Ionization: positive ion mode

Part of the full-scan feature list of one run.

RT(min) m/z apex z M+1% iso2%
16.53 609.576 2.8e1 - - -
16.53 678.627 2.7e1 - - -
16.53 621.397 2.6e1 - - -
16.53 688.618 2.3e1 - - -
16.53 103.965 2.3e1 - - -
16.53 143.966 2.2e1 - - -
16.53 419.296 2.1e1 - - -
16.53 642.566 2.1e1 - - -
16.53 541.505 1.8e1 - - -
16.53 665.633 1.7e1 - - -
16.54 236.976 1.5e1 - - -
16.54 821.481 1.4e1 - - -
16.55 510.472 3.0e1 - - -
16.55 129.990 2.5e1 - - -
16.55 551.500 2.3e1 - - -
16.55 706.661 1.4e1 - - -
16.56 215.120 2.8e1 - - -
16.56 631.568 2.1e1 - - -
16.56 494.437 1.9e1 - - -
16.57 582.551 5.5e1 - - -
16.57 633.567 2.6e1 - - -
16.57 570.556 2.1e1 - - -
16.57 518.427 1.9e1 - - -
16.57 492.424 1.6e1 - - -
16.57 692.649 1.5e1 - - -
16.57 590.524 6.5e1 - - -
16.57 632.579 4.4e1 - - -
16.57 554.522 3.9e1 - - -
16.57 553.511 2.4e1 - - -
16.57 102.133 2.4e1 - - -
16.57 642.532 1.9e1 - - -
16.57 629.544 1.8e1 - - -
16.57 547.467 1.5e1 - - -
16.58 529.374 7.1e1 - - -
16.58 582.565 4.3e1 - - -
16.58 579.526 3.7e1 - - -
16.58 623.592 2.5e1 - - -
16.58 182.189 2.3e1 - - -
16.59 534.462 3.2e1 - - -
16.59 595.569 2.3e1 - - -
16.59 690.641 1.9e1 - - -
16.59 678.644 1.9e1 - - -
16.60 648.599 4.3e1 - - -
16.60 563.491 2.3e1 - - -
16.60 483.450 1.2e1 - - -
16.61 593.546 3.7e1 - - -
16.61 644.565 3.4e1 - - -
16.61 560.487 2.5e1 - - -
16.61 625.599 1.8e1 - - -
16.61 186.147 1.5e1 - - -
16.62 485.351 7.5e1 - - -
16.62 606.559 6.7e1 - - -
16.62 550.501 4.6e1 - - -
16.62 576.509 4.3e1 - - -
16.62 562.495 4.3e1 - - -
16.62 660.598 3.8e1 - - -
16.62 621.577 3.5e1 - - -
16.62 518.437 1.9e1 - - -
16.63 622.585 6.0e1 - - -
16.63 578.522 5.7e1 - - -
16.63 580.539 5.6e1 - - -
16.63 636.603 4.2e1 - - -
16.63 635.595 2.7e1 - - -
16.63 698.620 1.9e1 - - -
16.63 569.554 2.7e1 - - -
16.63 514.507 1.7e1 - - -
16.63 338.328 1.7e1 - - -
16.64 624.606 3.1e1 - - -
16.64 496.462 2.2e1 - - -
16.64 556.535 1.9e1 - - -
16.65 167.035 5.8e1 - - -
16.65 646.579 3.7e1 - - -
16.65 548.491 3.0e1 - - -
16.65 651.605 2.6e1 - - -
16.65 589.508 2.2e1 - - -
16.65 512.479 2.1e1 - - -
16.66 279.155 4.9e1 - - -
16.66 540.517 3.0e1 - - -
16.66 642.553 2.0e1 - - -
16.66 443.298 2.0e1 - - -
16.66 429.219 1.6e1 - - -
16.67 158.965 3.3e1 - - -
16.67 523.463 1.6e1 - - -
16.67 170.100 1.3e1 - - -
16.68 568.550 4.7e1 - - -
16.68 632.576 4.6e1 - - -
16.68 371.297 3.3e1 - - -
16.68 676.620 2.9e1 - - -
16.68 784.511 2.8e1 - - -
16.68 649.623 1.8e1 - - -
16.68 592.536 6.5e1 - - -
16.68 647.588 2.5e1 - - -
16.68 600.499 2.0e1 - - -
16.69 783.525 4.3e1 - - -
16.69 540.524 3.3e1 - - -
16.69 508.460 2.1e1 - - -
16.70 620.567 5.9e1 - - -
16.70 536.477 3.4e1 - - -
16.70 577.517 2.5e1 - - -
16.71 552.508 4.5e1 - - -
